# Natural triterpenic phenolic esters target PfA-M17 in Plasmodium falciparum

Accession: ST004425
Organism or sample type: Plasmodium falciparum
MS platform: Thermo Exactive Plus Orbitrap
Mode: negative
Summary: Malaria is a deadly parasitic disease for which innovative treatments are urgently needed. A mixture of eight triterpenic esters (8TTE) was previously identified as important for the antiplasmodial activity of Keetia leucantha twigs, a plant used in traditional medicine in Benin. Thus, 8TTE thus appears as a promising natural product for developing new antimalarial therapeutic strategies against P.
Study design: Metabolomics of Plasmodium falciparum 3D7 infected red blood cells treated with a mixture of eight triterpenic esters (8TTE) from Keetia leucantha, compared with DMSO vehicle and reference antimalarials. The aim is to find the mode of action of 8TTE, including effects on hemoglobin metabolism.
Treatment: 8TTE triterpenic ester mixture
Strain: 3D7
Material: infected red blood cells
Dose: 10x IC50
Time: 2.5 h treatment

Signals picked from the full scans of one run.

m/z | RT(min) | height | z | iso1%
386.326 | 19.66 | 9.7e5 | - | -
250.152 | 19.66 | 9.1e5 | - | -
477.352 | 19.66 | 7.8e5 | - | -
334.201 | 19.66 | 7.4e5 | - | -
389.300 | 19.66 | 7.1e5 | - | -
649.550 | 19.66 | 6.8e5 | - | -
345.230 | 19.66 | 3.8e5 | - | -
531.399 | 19.67 | 3.7e6 | 1 | 32
627.529 | 19.67 | 3.3e6 | 1 | 39
640.560 | 19.67 | 1.6e6 | 1 | 37
421.269 | 19.67 | 1.4e6 | - | -
335.203 | 19.67 | 1.4e6 | - | -
481.362 | 19.67 | 7.7e5 | - | -
516.399 | 19.67 | 6.5e5 | - | -
527.404 | 19.67 | 6.2e5 | - | -
329.207 | 19.67 | 5.8e5 | - | -
540.435 | 19.67 | 5.6e5 | - | -
406.279 | 19.67 | 5.6e5 | - | -
384.201 | 19.67 | 5.5e5 | - | -
642.540 | 19.67 | 5.2e5 | - | -
514.420 | 19.67 | 5.1e5 | - | -
554.414 | 19.67 | 4.8e5 | - | -
598.477 | 19.67 | 4.7e5 | - | -
428.319 | 19.67 | 4.7e5 | - | -
664.488 | 19.67 | 4.6e5 | - | -
692.555 | 19.67 | 4.5e5 | - | -
651.325 | 19.67 | 4.5e5 | - | -
499.409 | 19.67 | 4.1e5 | - | -
443.347 | 19.67 | 4.0e5 | - | -
473.346 | 19.67 | 3.9e5 | - | -
305.222 | 19.67 | 3.9e5 | - | -
266.211 | 19.68 | 3.6e6 | - | -
373.269 | 19.68 | 2.8e6 | 1 | 23
357.311 | 19.68 | 1.9e6 | 1 | 22
326.315 | 19.68 | 1.8e6 | - | -
544.431 | 19.68 | 1.6e6 | 1 | 31
403.271 | 19.68 | 1.0e6 | - | -
336.193 | 19.68 | 8.2e5 | - | -
577.492 | 19.68 | 7.4e5 | - | -
952.458 | 19.68 | 6.4e5 | - | -
527.368 | 19.68 | 6.0e5 | - | -
366.246 | 19.68 | 5.5e5 | - | -
510.389 | 19.68 | 5.0e5 | - | -
546.410 | 19.68 | 4.9e5 | - | -
638.545 | 19.68 | 4.3e5 | - | -
483.378 | 19.68 | 4.2e5 | - | -
309.253 | 19.68 | 4.1e5 | - | -
710.565 | 19.68 | 3.9e5 | - | -
610.549 | 19.68 | 3.9e5 | - | -
650.544 | 19.68 | 3.9e5 | - | -
265.191 | 19.69 | 3.3e6 | 1 | 17
342.263 | 19.69 | 1.2e6 | - | -
485.394 | 19.69 | 1.1e6 | - | -
581.524 | 19.69 | 4.8e5 | - | -
349.225 | 19.70 | 2.4e6 | - | -
351.222 | 19.70 | 7.7e5 | - | -
343.223 | 19.70 | 6.1e5 | - | -
694.571 | 19.70 | 4.8e5 | - | -
340.231 | 19.70 | 4.5e5 | - | -
512.404 | 19.71 | 2.5e6 | 1 | 24
314.232 | 19.71 | 2.3e6 | 1 | 18
608.535 | 19.71 | 2.3e6 | 1 | 37
365.243 | 19.71 | 2.1e6 | - | -
328.247 | 19.71 | 1.8e6 | 1 | 20
285.217 | 19.71 | 1.4e6 | - | -
375.248 | 19.71 | 1.1e6 | - | -
480.342 | 19.71 | 6.9e5 | - | -
417.331 | 19.71 | 6.6e5 | - | -
396.237 | 19.71 | 5.7e5 | - | -
290.188 | 19.71 | 5.3e5 | - | -
321.194 | 19.71 | 4.6e5 | - | -
371.253 | 19.72 | 2.7e6 | 1 | 19
373.233 | 19.72 | 1.7e6 | 1 | 19
389.316 | 19.72 | 1.2e6 | 1 | 35
318.170 | 19.72 | 9.6e5 | - | -
319.214 | 19.72 | 6.5e5 | - | -
508.373 | 19.72 | 6.2e5 | - | -
596.462 | 19.72 | 6.2e5 | - | -
348.264 | 19.72 | 4.2e5 | - | -
347.209 | 19.72 | 4.0e5 | - | -
317.199 | 19.73 | 3.3e6 | 1 | 15
470.394 | 19.73 | 1.5e6 | 1 | 28
272.222 | 19.73 | 1.2e6 | - | -
401.256 | 19.73 | 9.1e5 | - | -
262.180 | 19.74 | 1.6e6 | 1 | 19
365.279 | 19.74 | 1.3e6 | - | -
324.253 | 19.75 | 6.7e5 | - | -
654.504 | 19.75 | 4.6e5 | - | -
592.430 | 19.75 | 4.3e5 | - | -
301.120 | 19.75 | 3.9e5 | - | -
577.420 | 19.76 | 9.3e5 | 1 | 31
650.472 | 19.76 | 9.2e5 | 1 | 43
583.430 | 19.76 | 9.0e5 | 1 | 36
648.493 | 19.76 | 8.1e5 | - | -
345.274 | 19.76 | 5.7e5 | - | -
636.493 | 19.76 | 5.5e5 | - | -
634.477 | 19.76 | 5.5e5 | - | -
563.404 | 19.76 | 5.4e5 | - | -
387.234 | 19.76 | 4.4e5 | - | -
380.290 | 19.76 | 4.2e5 | - | -
636.455 | 19.76 | 3.8e5 | - | -
408.237 | 19.76 | 3.7e5 | - | -
421.246 | 19.76 | 3.7e5 | - | -
256.191 | 19.77 | 4.1e6 | 1 | 15
565.420 | 19.77 | 3.9e6 | 1 | 34
439.352 | 19.77 | 2.7e6 | 1 | 29
388.230 | 19.77 | 1.1e6 | - | -
282.214 | 19.77 | 8.2e5 | - | -
279.243 | 19.77 | 7.2e5 | - | -
562.420 | 19.77 | 6.0e5 | - | -
344.223 | 19.77 | 5.7e5 | - | -
638.509 | 19.77 | 5.0e5 | - | -
505.363 | 19.77 | 4.9e5 | - | -
608.462 | 19.77 | 4.4e5 | - | -
622.477 | 19.77 | 4.1e5 | - | -
493.362 | 19.77 | 3.7e5 | - | -
295.201 | 19.78 | 1.5e6 | 1 | 17
652.488 | 19.78 | 6.7e5 | - | -
535.409 | 19.78 | 5.5e5 | - | -
539.440 | 19.78 | 5.5e5 | - | -
567.435 | 19.78 | 5.4e5 | - | -
484.410 | 19.78 | 5.0e5 | - | -
591.435 | 19.78 | 4.4e5 | - | -
337.248 | 19.79 | 4.1e6 | 1 | 20
617.450 | 19.79 | 3.7e6 | 1 | 40
341.195 | 19.79 | 3.0e6 | 1 | 19
345.238 | 19.79 | 2.2e6 | 1 | 19
332.185 | 19.79 | 1.7e6 | 1 | 20
553.420 | 19.79 | 9.0e5 | 1 | 33
364.248 | 19.79 | 7.4e5 | - | -
489.368 | 19.79 | 4.7e5 | - | -
422.289 | 19.80 | 1.8e6 | 1 | 27
451.352 | 19.80 | 1.2e6 | 1 | 26
661.550 | 19.80 | 1.1e6 | 1 | 40
561.388 | 19.80 | 9.1e5 | 1 | 32
337.212 | 19.80 | 8.2e5 | - | -
306.183 | 19.80 | 8.0e5 | - | -
426.321 | 19.80 | 7.5e5 | - | -
292.204 | 19.80 | 7.4e5 | - | -
619.467 | 19.80 | 6.0e5 | - | -
579.508 | 19.80 | 4.9e5 | - | -
277.191 | 19.80 | 4.4e5 | - | -
306.206 | 19.81 | 2.7e6 | 1 | 19
346.201 | 19.81 | 6.6e5 | - | -
307.201 | 19.81 | 6.0e5 | - | -
368.290 | 19.81 | 5.9e5 | - | -
424.353 | 19.81 | 5.6e5 | - | -
407.266 | 19.81 | 4.5e5 | - | -
341.250 | 19.81 | 4.1e5 | - | -
605.451 | 19.81 | 3.9e5 | - | -
702.503 | 19.81 | 3.9e5 | - | -
308.222 | 19.82 | 2.2e6 | 1 | 20
369.310 | 19.82 | 2.0e6 | 1 | 25
405.250 | 19.82 | 1.7e6 | 1 | 18
325.201 | 19.82 | 1.2e6 | 1 | 22
439.279 | 19.82 | 7.0e5 | - | -
590.476 | 19.82 | 4.7e5 | - | -
306.290 | 19.82 | 3.9e5 | - | -
410.300 | 19.82 | 3.8e5 | - | -
331.214 | 19.83 | 5.1e5 | - | -
295.238 | 19.84 | 2.1e6 | 1 | 18
283.190 | 19.84 | 1.7e6 | 1 | 17
388.269 | 19.84 | 1.2e6 | 1 | 20
453.368 | 19.84 | 1.1e6 | - | -
340.259 | 19.84 | 4.5e5 | - | -
393.347 | 19.84 | 3.7e5 | - | -
379.258 | 19.85 | 1.3e6 | 1 | 25
250.144 | 19.85 | 6.2e5 | - | -
308.199 | 19.85 | 4.3e5 | - | -
320.222 | 19.86 | 3.5e6 | 1 | 21
277.143 | 19.86 | 2.9e6 | 1 | 18
372.229 | 19.86 | 1.0e6 | - | -
403.271 | 19.86 | 9.7e5 | - | -
321.217 | 19.86 | 8.5e5 | - | -
424.305 | 19.86 | 4.6e5 | - | -
372.293 | 19.86 | 4.4e5 | - | -
409.342 | 19.87 | 3.7e6 | 1 | 25
427.315 | 19.87 | 2.6e6 | 1 | 25
578.414 | 19.87 | 7.4e5 | 1 | 35
392.315 | 19.87 | 4.8e5 | - | -
281.175 | 19.88 | 4.4e5 | - | -
386.309 | 19.88 | 4.1e5 | - | -
293.175 | 19.89 | 5.4e5 | - | -
298.220 | 19.89 | 4.4e5 | - | -
302.232 | 19.90 | 2.0e6 | 1 | 18
378.227 | 19.90 | 1.9e6 | 1 | 23
318.206 | 19.90 | 1.6e6 | 1 | 21
348.216 | 19.90 | 1.3e6 | - | -
356.279 | 19.90 | 1.1e6 | - | -
263.164 | 19.90 | 6.5e5 | - | -
394.305 | 19.90 | 5.6e5 | - | -
385.225 | 19.90 | 4.6e5 | - | -
397.341 | 19.90 | 3.9e5 | - | -
294.242 | 19.90 | 3.9e5 | - | -
392.243 | 19.91 | 2.5e6 | 1 | 24
252.159 | 19.91 | 2.4e6 | 1 | 14
332.222 | 19.91 | 2.0e6 | 1 | 23
383.326 | 19.91 | 1.5e6 | 1 | 24
343.238 | 19.91 | 1.3e6 | - | -
410.272 | 19.91 | 4.4e5 | - | -
415.352 | 19.92 | 4.8e5 | - | -
346.238 | 19.93 | 3.8e5 | - | -
484.373 | 19.93 | 1.3e6 | 1 | 26
373.261 | 19.93 | 1.0e6 | - | -
460.329 | 19.93 | 5.5e5 | - | -
372.249 | 19.93 | 4.5e5 | - | -
408.274 | 19.94 | 2.5e6 | 1 | 23
319.214 | 19.94 | 2.4e6 | - | -
370.222 | 19.94 | 1.3e6 | 1 | 20
457.399 | 19.94 | 1.1e6 | 1 | 27
359.209 | 19.94 | 1.1e6 | - | -
391.253 | 19.94 | 9.7e5 | 1 | 29
321.211 | 19.94 | 7.7e5 | - | -
390.259 | 19.94 | 6.6e5 | - | -
400.316 | 19.94 | 6.4e5 | - | -
340.295 | 19.94 | 3.7e5 | - | -
441.295 | 19.95 | 1.9e6 | 1 | 23
336.193 | 19.95 | 9.8e5 | - | -
548.441 | 19.95 | 7.2e5 | 1 | 30
301.212 | 19.95 | 4.0e5 | - | -
399.248 | 19.96 | 1.5e6 | 1 | 22
274.201 | 19.96 | 6.5e5 | - | -
402.263 | 19.96 | 5.3e5 | - | -
338.305 | 19.96 | 3.9e5 | - | -
546.425 | 19.97 | 4.7e5 | - | -
527.431 | 19.98 | 1.6e6 | 1 | 37
523.409 | 19.98 | 4.9e5 | - | -
673.524 | 19.98 | 3.9e5 | - | -
299.188 | 19.99 | 2.3e6 | 1 | 18
333.194 | 19.99 | 1.9e6 | 1 | 16
289.212 | 19.99 | 9.0e5 | - | -
524.368 | 19.99 | 5.9e5 | - | -
308.198 | 19.99 | 4.7e5 | - | -
650.508 | 19.99 | 4.3e5 | - | -
689.555 | 19.99 | 4.2e5 | - | -
425.337 | 20.00 | 2.7e6 | 1 | 26
359.290 | 20.00 | 2.3e6 | 1 | 20
490.363 | 20.00 | 1.0e6 | 1 | 31
299.269 | 20.00 | 8.1e5 | - | -
451.279 | 20.00 | 7.4e5 | - | -
387.248 | 20.00 | 6.9e5 | - | -
426.296 | 20.00 | 4.8e5 | - | -
414.248 | 20.00 | 4.5e5 | - | -
372.257 | 20.00 | 4.3e5 | - | -
262.180 | 20.01 | 2.9e6 | 1 | 17
635.545 | 20.01 | 7.9e5 | - | -
441.368 | 20.01 | 7.1e5 | - | -
326.247 | 20.01 | 5.3e5 | - | -
669.551 | 20.01 | 4.7e5 | - | -
366.274 | 20.01 | 4.5e5 | - | -
480.415 | 20.01 | 4.3e5 | - | -
437.264 | 20.02 | 5.3e5 | - | -
352.259 | 20.02 | 3.9e5 | - | -
301.204 | 20.03 | 2.4e6 | 1 | 16
403.235 | 20.03 | 1.3e6 | - | -
407.253 | 20.03 | 8.7e5 | 1 | 30
469.435 | 20.03 | 8.0e5 | - | -
313.164 | 20.03 | 6.7e5 | - | -
327.264 | 20.03 | 6.4e5 | - | -
433.269 | 20.03 | 5.3e5 | - | -
405.232 | 20.03 | 4.1e5 | - | -
379.266 | 20.03 | 3.8e5 | - | -
345.238 | 20.04 | 1.2e6 | - | -
361.248 | 20.04 | 1.1e6 | 1 | 24
671.566 | 20.04 | 6.5e5 | - | -
424.269 | 20.04 | 5.5e5 | - | -
562.420 | 20.04 | 4.2e5 | - | -
424.288 | 20.04 | 3.8e5 | - | -
272.149 | 20.04 | 3.7e5 | - | -
335.269 | 20.05 | 3.1e6 | 1 | 22
304.167 | 20.05 | 1.6e6 | - | -
315.227 | 20.05 | 1.6e6 | - | -
526.384 | 20.05 | 9.2e5 | 1 | 30
496.410 | 20.05 | 6.0e5 | - | -
306.164 | 20.05 | 5.3e5 | - | -
336.253 | 20.06 | 2.3e6 | 1 | 22
449.300 | 20.06 | 2.0e6 | 1 | 24
333.230 | 20.06 | 1.3e6 | - | -
389.264 | 20.06 | 1.0e6 | - | -
371.245 | 20.06 | 1.0e6 | - | -
445.351 | 20.06 | 5.9e5 | - | -
417.274 | 20.06 | 5.5e5 | - | -
351.204 | 20.06 | 4.8e5 | - | -
373.242 | 20.06 | 4.1e5 | - | -
296.222 | 20.07 | 2.1e6 | 1 | 21
344.198 | 20.07 | 1.6e6 | - | -
346.195 | 20.07 | 5.1e5 | - | -
495.306 | 20.07 | 3.9e5 | - | -
320.198 | 20.07 | 2.4e6 | 1 | 16
465.367 | 20.07 | 2.2e6 | 1 | 25
493.326 | 20.07 | 7.7e5 | - | -
384.274 | 20.07 | 7.2e5 | - | -
342.263 | 20.07 | 5.9e5 | - | -
331.214 | 20.07 | 5.7e5 | - | -
351.300 | 20.07 | 5.1e5 | - | -
300.172 | 20.07 | 4.8e5 | - | -
312.264 | 20.07 | 4.3e5 | - | -
333.181 | 20.07 | 4.1e5 | - | -
391.235 | 20.07 | 4.1e5 | - | -
319.238 | 20.07 | 4.0e5 | - | -
358.258 | 20.08 | 3.7e6 | 1 | 20
372.285 | 20.08 | 2.0e6 | 1 | 20
511.373 | 20.08 | 7.3e5 | - | -
334.214 | 20.08 | 4.7e5 | - | -
454.335 | 20.08 | 4.6e5 | - | -
479.383 | 20.09 | 2.3e6 | 1 | 30
302.232 | 20.09 | 1.5e6 | - | -
256.191 | 20.09 | 8.8e5 | - | -
434.289 | 20.09 | 7.0e5 | - | -
464.319 | 20.09 | 4.7e5 | - | -
336.289 | 20.09 | 3.8e5 | - | -
365.279 | 20.10 | 4.1e6 | 1 | 24
401.256 | 20.10 | 2.6e6 | 1 | 21
276.195 | 20.10 | 6.6e5 | - | -
439.271 | 20.10 | 6.1e5 | - | -
592.430 | 20.10 | 5.7e5 | - | -
337.225 | 20.10 | 4.9e5 | - | -
402.248 | 20.10 | 4.3e5 | - | -
361.269 | 20.11 | 2.8e6 | 1 | 17
461.300 | 20.11 | 1.2e6 | 1 | 31
301.248 | 20.11 | 8.8e5 | - | -
338.196 | 20.11 | 4.0e5 | - | -
287.233 | 20.11 | 3.7e5 | - | -
358.269 | 20.12 | 8.9e5 | - | -
430.279 | 20.12 | 7.6e5 | - | -
457.326 | 20.12 | 6.0e5 | - | -
398.216 | 20.12 | 5.9e5 | - | -
372.229 | 20.12 | 4.5e5 | - | -
636.493 | 20.13 | 1.4e6 | 1 | 35
570.446 | 20.13 | 8.5e5 | - | -
261.196 | 20.13 | 8.1e5 | - | -
579.435 | 20.13 | 3.8e5 | - | -
555.435 | 20.14 | 2.3e6 | 1 | 31
265.191 | 20.14 | 8.6e5 | - | -
297.206 | 20.14 | 6.5e5 | - | -
346.249 | 20.14 | 3.7e5 | - | -
373.233 | 20.15 | 1.9e6 | 1 | 20
294.206 | 20.15 | 1.7e6 | 1 | 18
376.230 | 20.15 | 1.6e6 | - | -
622.477 | 20.15 | 1.5e6 | 1 | 35
465.295 | 20.15 | 1.3e6 | 1 | 28
346.237 | 20.15 | 1.2e6 | - | -
258.196 | 20.15 | 1.1e6 | - | -
624.493 | 20.15 | 8.1e5 | - | -
331.227 | 20.15 | 7.9e5 | - | -
430.326 | 20.15 | 6.5e5 | - | -
584.425 | 20.15 | 5.5e5 | - | -
499.373 | 20.15 | 5.1e5 | - | -
565.420 | 20.15 | 4.6e5 | - | -
626.509 | 20.15 | 4.4e5 | - | -
568.466 | 20.15 | 4.2e5 | - | -
567.435 | 20.15 | 3.9e5 | - | -
371.290 | 20.16 | 4.0e6 | 1 | 20
375.263 | 20.16 | 3.0e6 | 1 | 24
313.212 | 20.16 | 2.5e6 | 1 | 19
378.263 | 20.16 | 1.8e6 | 1 | 25
338.269 | 20.16 | 1.6e6 | 1 | 19
484.373 | 20.16 | 1.2e6 | - | -
654.540 | 20.16 | 1.1e6 | 1 | 33
391.272 | 20.16 | 9.2e5 | - | -
311.269 | 20.16 | 8.7e5 | - | -
251.175 | 20.16 | 8.1e5 | - | -
391.259 | 20.16 | 8.1e5 | - | -
433.343 | 20.16 | 7.5e5 | - | -
448.305 | 20.16 | 7.4e5 | - | -
410.289 | 20.16 | 7.2e5 | - | -
541.420 | 20.16 | 7.1e5 | - | -
255.207 | 20.16 | 7.0e5 | - | -
416.319 | 20.16 | 6.8e5 | - | -
349.188 | 20.16 | 5.7e5 | - | -
268.227 | 20.16 | 5.4e5 | - | -
424.305 | 20.16 | 5.3e5 | - | -
424.353 | 20.16 | 4.9e5 | - | -
447.285 | 20.16 | 4.7e5 | - | -
329.279 | 20.16 | 4.6e5 | - | -
323.269 | 20.16 | 4.5e5 | - | -
550.420 | 20.16 | 4.5e5 | - | -
291.197 | 20.16 | 4.2e5 | - | -
435.284 | 20.17 | 3.1e6 | 1 | 25
422.289 | 20.17 | 2.7e6 | 1 | 24
509.357 | 20.17 | 2.0e6 | 1 | 27
453.295 | 20.17 | 1.7e6 | 1 | 29
347.232 | 20.17 | 1.6e6 | 1 | 21
640.488 | 20.17 | 9.0e5 | 1 | 45
429.367 | 20.17 | 7.2e5 | - | -
482.358 | 20.17 | 6.8e5 | - | -
306.183 | 20.17 | 6.4e5 | - | -
460.329 | 20.17 | 6.3e5 | - | -
503.393 | 20.17 | 6.0e5 | - | -
371.261 | 20.17 | 5.7e5 | - | -
400.232 | 20.17 | 5.2e5 | - | -
464.300 | 20.17 | 5.1e5 | - | -
347.245 | 20.17 | 4.8e5 | - | -
497.394 | 20.17 | 4.4e5 | - | -
457.282 | 20.17 | 4.2e5 | - | -
482.330 | 20.17 | 4.1e5 | - | -
609.518 | 20.17 | 3.8e5 | - | -
497.357 | 20.17 | 3.7e5 | - | -
350.280 | 20.18 | 9.5e5 | - | -
395.362 | 20.18 | 9.4e5 | 1 | 27
